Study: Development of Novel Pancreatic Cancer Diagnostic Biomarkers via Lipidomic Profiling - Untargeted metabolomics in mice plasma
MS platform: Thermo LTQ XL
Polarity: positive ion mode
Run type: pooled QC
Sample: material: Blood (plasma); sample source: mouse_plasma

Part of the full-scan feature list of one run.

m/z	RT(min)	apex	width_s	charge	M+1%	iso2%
179.063	5.09	2.7e6	29	-	-	-
323.233	5.16	4.2e6	6	-	-	-
98.984	5.16	3.1e6	6	-	-	-
675.674	5.16	2.1e6	5	-	-	-
211.108	5.17	1.9e6	4	-	-	-
338.340	5.18	6.2e7	8	1	24	3
435.358	5.18	4.4e7	6	1	27	4
360.322	5.18	1.7e7	8	1	23	-
457.340	5.18	7.7e6	7	1	24	-
376.296	5.18	2.4e6	5	-	-	-
869.708	5.18	1.6e6	2	-	-	-
340.355	5.25	9.7e6	5	1	25	-
366.321	5.25	3.0e6	4	-	-	-
391.282	5.27	2.2e6	11	-	-	-
284.293	5.29	8.1e7	7	1	19	2
149.023	5.29	1.6e6	13	-	-	-
421.323	5.29	3.3e6	3	-	-	-
405.327	5.30	1.4e6	2	-	-	-
298.309	5.35	2.9e6	7	-	-	-
279.158	5.35	2.2e6	13	-	-	-
259.189	5.35	1.8e6	16	-	-	-
419.344	5.35	1.2e6	2	-	-	-
340.319	5.38	9.2e5	2	-	-	-
400.340	5.40	1.3e6	11	-	-	-
243.286	5.45	9.4e5	6	-	-	-
242.283	5.48	5.5e6	14	-	-	-
425.360	5.52	4.9e7	16	1	28	-
447.342	5.53	1.7e7	20	1	27	-
313.236	5.53	1.7e6	15	-	-	-
308.293	5.54	2.3e6	5	-	-	-
281.210	5.56	3.9e6	16	-	-	-
427.367	5.57	2.0e6	16	-	-	-
682.631	5.58	2.0e6	16	-	-	-
463.316	5.59	4.0e6	14	-	-	-
340.356	5.66	1.6e6	4	-	-	-
326.340	5.68	1.0e6	2	-	-	-
366.371	5.70	1.7e6	4	-	-	-
258.278	5.72	4.3e7	41	1	18	-
281.178	5.78	1.2e6	3	-	-	-
259.189	5.79	1.5e6	9	-	-	-
391.282	5.79	1.0e6	30	-	-	-
322.309	5.79	9.3e5	3	-	-	-
442.352	5.83	6.3e6	6	1	27	-
259.205	5.83	1.4e6	3	-	-	-
413.264	5.85	7.1e5	14	-	-	-
301.140	5.86	2.5e6	34	-	-	-
312.325	5.86	1.7e6	6	-	-	-
281.171	5.86	1.3e6	24	-	-	-
279.158	5.87	1.7e6	32	-	-	-
79.075	5.87	7.0e5	40	-	-	-
701.557	5.87	8.3e5	5	-	-	-
149.022	5.98	1.3e6	31	-	-	-
135.101	6.05	4.7e5	20	-	-	-
115.273	6.06	4.5e5	6	-	-	-
368.350	6.09	8.7e5	12	-	-	-
256.262	6.13	3.7e5	6	-	-	-
756.550	6.14	9.9e5	7	1	45	-
122.125	6.17	4.0e5	3	-	-	-
806.567	6.18	6.3e5	5	-	-	-
424.449	6.20	1.1e6	4	-	-	-
782.567	6.28	2.1e6	7	1	46	-
663.450	6.31	6.6e6	6	1	46	11
685.432	6.31	9.3e5	7	-	-	-
104.106	6.31	5.8e5	12	-	-	-
115.281	6.33	7.2e5	2	-	-	-
703.571	6.35	4.5e6	4	1	40	-
379.353	6.35	1.1e7	7	1	23	-
806.565	6.40	2.3e6	7	1	51	14
259.189	6.43	4.1e5	11	-	-	-
279.158	6.43	3.1e5	6	-	-	-
122.125	6.43	3.1e5	13	-	-	-
782.567	6.50	2.1e6	6	1	47	11
179.063	6.54	1.3e5	2	-	-	-
808.581	6.56	2.7e5	3	-	-	-
760.572	6.61	3.3e5	11	-	-	-
145.897	6.61	1.7e5	5	-	-	-
115.272	6.67	2.0e5	8	-	-	-
256.262	6.74	1.5e5	7	-	-	-
104.106	6.78	2.3e5	3	-	-	-
143.045	6.81	2.3e5	6	-	-	-
185.092	6.85	2.7e5	11	-	-	-
780.548	6.85	2.5e5	17	-	-	-
209.050	6.86	3.5e5	13	-	-	-
279.158	6.88	3.8e5	9	-	-	-
452.480	6.90	1.1e6	11	-	-	-
782.566	6.93	7.0e5	8	-	-	-
810.599	6.93	5.3e5	4	-	-	-
369.349	6.94	1.7e7	7	1	28	4
758.566	6.94	3.9e6	8	1	40	13
784.581	6.94	2.0e6	8	1	48	-
301.139	6.99	9.5e5	14	-	-	-
104.106	6.99	7.0e5	4	-	-	-
149.022	7.01	5.3e5	8	-	-	-
391.282	7.01	4.9e5	6	-	-	-
259.204	7.03	7.6e5	8	-	-	-
768.586	7.03	7.3e5	5	-	-	-
279.157	7.03	6.7e5	10	-	-	-
772.582	7.03	5.3e5	4	-	-	-
145.906	7.03	5.2e5	3	-	-	-
281.171	7.03	4.5e5	5	-	-	-
284.293	7.04	4.2e5	20	-	-	-
272.293	7.05	1.3e6	16	-	-	-
259.281	7.05	6.5e5	9	-	-	-
834.597	7.09	6.1e5	6	1	53	-
734.566	7.09	5.4e5	6	-	-	-
115.278	7.14	3.1e5	3	-	-	-
760.582	7.17	2.3e6	6	1	43	10
259.202	7.18	3.5e5	8	-	-	-
810.596	7.27	1.3e6	7	1	51	15
115.299	7.27	2.2e5	2	-	-	-
383.365	7.29	2.2e5	4	-	-	-
185.092	7.34	3.5e5	15	-	-	-
143.045	7.34	3.1e5	14	-	-	-
115.014	7.34	1.7e5	3	-	-	-
115.284	7.39	2.1e5	9	-	-	-
786.596	7.43	2.0e6	21	1	47	13
145.905	7.43	1.6e5	4	-	-	-
421.399	7.51	4.3e5	8	-	-	-
122.125	7.54	2.2e5	28	-	-	-
808.578	7.55	3.0e5	16	-	-	-
259.203	7.57	5.2e5	6	-	-	-
481.514	7.73	9.9e5	12	-	-	-
480.511	7.75	3.2e6	12	-	-	-
812.612	7.75	3.5e5	7	-	-	-
104.106	7.79	5.2e5	22	-	-	-
195.035	7.84	3.9e5	24	-	-	-
270.314	7.90	6.8e6	15	1	20	-
104.106	7.94	6.5e5	7	-	-	-
391.282	8.03	4.1e5	16	-	-	-
259.281	8.04	6.0e5	34	-	-	-
494.527	8.04	5.8e5	7	-	-	-
135.101	8.04	4.3e5	36	-	-	-
788.613	8.15	7.4e5	12	-	-	-
104.106	8.15	5.8e5	11	-	-	-
494.527	8.23	5.0e5	10	-	-	-
286.309	8.30	3.2e7	71	-	-	-
259.281	8.31	6.6e5	16	-	-	-
104.106	8.34	6.6e5	3	-	-	-
309.202	8.40	4.4e5	2	-	-	-
287.312	8.46	5.9e6	71	1	10	-
259.264	8.47	7.2e5	11	-	-	-
104.106	8.61	6.8e5	10	-	-	-
647.456	8.68	1.8e6	10	1	45	-
104.106	8.72	1.0e6	7	-	-	-
508.542	8.74	4.3e6	13	1	36	-
259.189	8.87	1.3e6	4	-	-	-
104.106	8.88	7.9e5	4	-	-	-
259.201	8.90	1.3e6	43	-	-	-
259.281	8.92	9.1e5	39	-	-	-
463.445	9.02	1.8e7	11	1	29	3
813.681	9.17	7.9e5	11	-	-	-
522.558	9.17	5.9e5	5	-	-	-
104.106	9.24	8.0e5	3	-	-	-
259.189	9.36	1.2e6	9	-	-	-
369.350	9.38	8.0e5	59	-	-	-
259.201	9.41	1.1e6	14	-	-	-
104.106	9.47	6.5e5	9	-	-	-
536.573	9.48	5.2e5	5	-	-	-
259.281	9.55	8.2e5	15	-	-	-
259.265	9.59	7.9e5	3	-	-	-
272.293	9.59	5.1e5	3	-	-	-
393.296	9.67	5.0e5	11	-	-	-
258.278	9.76	5.0e6	151	-	-	-
259.189	9.76	1.3e6	17	-	-	-
259.264	9.76	8.6e5	12	-	-	-
259.200	9.87	1.3e6	3	-	-	-
259.281	9.87	7.2e5	3	-	-	-
104.106	9.89	6.4e5	4	-	-	-
104.106	10.01	6.6e5	7	-	-	-
536.574	10.06	2.8e6	18	1	40	-
259.200	10.10	1.2e6	6	-	-	-
601.547	10.12	6.3e5	3	-	-	-
259.201	10.34	1.3e6	10	-	-	-
259.281	10.34	7.4e5	10	-	-	-
104.106	10.41	6.9e5	6	-	-	-
259.189	10.46	1.2e6	10	-	-	-
259.263	10.48	8.0e5	2	-	-	-
259.201	10.57	1.2e6	5	-	-	-
383.814	10.70	9.6e5	18	-	-	-
115.014	10.81	5.3e5	18	-	-	-
578.620	10.85	5.5e5	4	-	-	-
365.301	10.95	9.2e5	240	-	-	-
83.046	10.98	7.2e5	2	-	-	-
115.014	11.03	5.6e5	10	-	-	-
461.353	11.11	6.9e5	78	-	-	-
115.014	11.24	5.4e5	5	-	-	-
115.014	11.54	5.5e5	16	-	-	-
171.098	11.55	5.3e5	3	-	-	-
369.350	11.60	1.3e6	36	-	-	-
719.571	11.60	9.6e5	32	-	-	-
393.295	11.72	6.7e5	185	-	-	-
629.577	11.83	1.2e6	15	-	-	-
461.354	11.88	5.9e5	3	-	-	-
522.558	12.10	8.9e5	13	-	-	-
279.158	12.25	1.6e6	444	-	-	-
83.046	12.55	6.5e5	5	-	-	-
79.075	12.58	5.9e5	13	-	-	-
135.101	12.68	5.2e5	18	-	-	-
606.652	12.72	5.2e5	9	-	-	-
282.174	12.84	5.0e5	21	-	-	-
83.046	12.84	5.5e5	5	-	-	-
135.101	13.00	4.8e5	3	-	-	-
259.189	13.07	1.5e6	401	-	-	-
157.083	13.07	1.5e6	506	-	-	-
171.098	13.07	6.2e5	81	-	-	-
79.075	13.11	5.6e5	2	-	-	-
115.014	13.12	6.0e5	71	-	-	-
115.014	13.28	5.3e5	6	-	-	-
369.349	13.35	6.3e6	36	1	28	-
533.524	13.36	7.5e6	15	-	-	-
534.527	13.41	2.5e6	15	-	-	-
695.569	13.50	3.9e6	43	-	-	-
696.574	13.53	1.9e6	43	-	-	-
115.014	13.68	5.2e5	3	-	-	-
226.950	13.74	5.7e5	2	-	-	-
115.014	13.84	6.0e5	3	-	-	-
115.014	14.01	6.5e5	47	-	-	-
171.098	14.17	5.7e5	77	-	-	-
83.046	14.35	4.8e5	5	-	-	-
83.046	14.45	4.8e5	5	-	-	-
391.282	14.67	1.1e6	470	-	-	-
83.046	14.67	7.1e5	9	-	-	-
309.202	14.68	1.0e6	483	-	-	-
79.075	14.85	4.4e5	8	-	-	-
365.301	14.95	1.0e6	226	-	-	-
393.295	14.95	7.6e5	135	-	-	-
83.046	14.95	7.6e5	9	-	-	-
149.022	15.04	1.4e6	533	-	-	-
282.174	15.23	5.6e5	63	-	-	-
209.051	15.36	1.2e6	543	-	-	-
369.349	15.62	5.8e6	38	1	28	-
671.571	15.62	5.0e6	34	1	47	-
561.555	16.01	1.4e6	21	-	-	-
158.963	16.23	5.3e5	3	-	-	-
171.098	16.41	4.8e5	2	-	-	-
301.139	16.49	8.4e6	480	1	17	-
281.171	16.49	4.0e6	482	1	16	-
413.264	16.49	2.1e6	468	-	-	-
158.963	16.50	6.6e5	17	-	-	-
393.296	16.51	7.5e5	85	-	-	-
83.046	16.72	6.4e5	6	-	-	-
414.267	16.74	5.3e5	38	-	-	-
100.998	16.77	4.6e5	2	-	-	-
83.046	17.02	6.4e5	7	-	-	-
115.014	17.09	8.0e5	157	-	-	-
143.045	17.09	1.3e6	416	-	-	-
185.092	17.16	1.7e6	422	-	-	-
195.035	17.30	7.9e5	20	-	-	-
466.532	17.35	5.6e5	9	-	-	-
135.101	17.44	4.5e5	10	-	-	-
118.122	17.56	4.7e5	13	-	-	-
226.950	17.57	3.6e6	12	-	-	-
158.963	17.57	2.5e6	13	-	-	-
90.976	17.57	1.3e6	12	-	-	-
83.046	17.57	1.2e6	13	-	-	-
294.937	17.57	7.0e5	11	-	-	-
134.117	17.57	5.7e5	14	-	-	-
362.925	17.57	5.5e5	10	-	-	-
220.933	17.63	5.2e5	9	-	-	-
288.921	17.63	4.4e5	3	-	-	-
152.946	17.67	6.9e5	13	-	-	-
205.074	17.73	5.7e6	11	1	7	-
189.096	17.73	3.5e6	7	1	12	-
177.043	17.73	7.4e5	10	-	-	-
274.974	17.73	5.3e5	5	-	-	-
129.039	17.73	9.7e5	7	-	-	-
191.022	17.73	6.7e5	12	-	-	-
145.016	17.74	6.5e6	11	-	-	-
161.065	17.74	9.0e5	7	-	-	-
163.027	17.75	4.8e5	10	-	-	-
185.092	17.80	4.2e5	32	-	-	-
143.045	17.86	3.2e5	19	-	-	-
115.313	18.14	3.0e5	2	-	-	-
145.937	18.22	3.2e5	3	-	-	-
195.035	18.38	3.2e5	123	-	-	-
391.282	18.42	2.3e5	6	-	-	-
115.298	18.70	3.2e5	3	-	-	-
191.022	18.86	2.4e5	6	-	-	-
149.034	19.15	5.5e5	8	-	-	-
391.282	19.29	2.4e5	3	-	-	-
205.085	19.63	2.7e5	7	-	-	-
171.098	19.71	2.5e5	5	-	-	-
115.282	19.86	3.1e5	3	-	-	-
